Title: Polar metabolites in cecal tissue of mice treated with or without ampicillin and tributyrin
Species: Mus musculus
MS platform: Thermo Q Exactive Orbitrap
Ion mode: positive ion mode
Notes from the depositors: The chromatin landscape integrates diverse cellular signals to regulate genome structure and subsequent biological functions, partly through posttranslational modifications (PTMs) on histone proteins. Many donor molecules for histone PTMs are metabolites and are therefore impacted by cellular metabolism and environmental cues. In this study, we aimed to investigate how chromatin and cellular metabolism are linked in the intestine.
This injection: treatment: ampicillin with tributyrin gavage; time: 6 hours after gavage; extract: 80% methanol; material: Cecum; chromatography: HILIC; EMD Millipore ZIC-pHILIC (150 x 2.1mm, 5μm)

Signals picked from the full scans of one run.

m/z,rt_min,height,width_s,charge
740.221,7.66,6.3e5,15,1
702.289,7.66,3.9e5,19,1
466.210,7.66,1.5e5,22,-
482.184,7.66,7.2e4,22,-
447.215,7.66,5.7e4,15,-
483.177,7.66,5.7e4,19,-
140.038,7.69,4.3e5,17,-
83.085,7.69,3.0e5,13,-
433.134,7.69,1.8e5,15,1
321.221,7.69,7.8e4,20,-
309.184,7.69,7.1e4,19,-
364.196,7.69,6.7e4,15,-
80.049,7.69,6.5e4,61,-
681.359,7.69,4.0e5,13,1
654.311,7.69,2.1e5,17,1
654.243,7.69,1.6e5,15,1
834.438,7.69,1.4e5,19,1
467.201,7.69,5.6e4,20,-
196.133,7.72,4.5e5,20,1
433.204,7.72,3.0e5,17,1
146.980,7.72,1.7e5,116,-
169.134,7.72,9.8e4,24,-
98.096,7.72,6.2e4,13,-
767.396,7.72,2.6e5,19,1
463.222,7.72,2.2e5,15,1
683.307,7.72,8.1e4,15,2
684.356,7.72,6.5e4,22,-
153.139,7.75,5.9e5,20,1
244.098,7.75,4.0e5,26,-
144.982,7.75,3.3e5,119,-
392.221,7.75,2.2e5,26,1
138.055,7.75,2.2e5,20,-
242.113,7.75,1.9e5,17,-
411.216,7.75,1.1e5,26,-
185.129,7.75,8.5e4,30,-
327.175,7.75,6.5e4,24,-
277.199,7.75,6.1e4,28,-
156.066,7.75,6.0e4,20,-
465.206,7.75,6.9e5,22,-
481.180,7.75,2.9e5,22,-
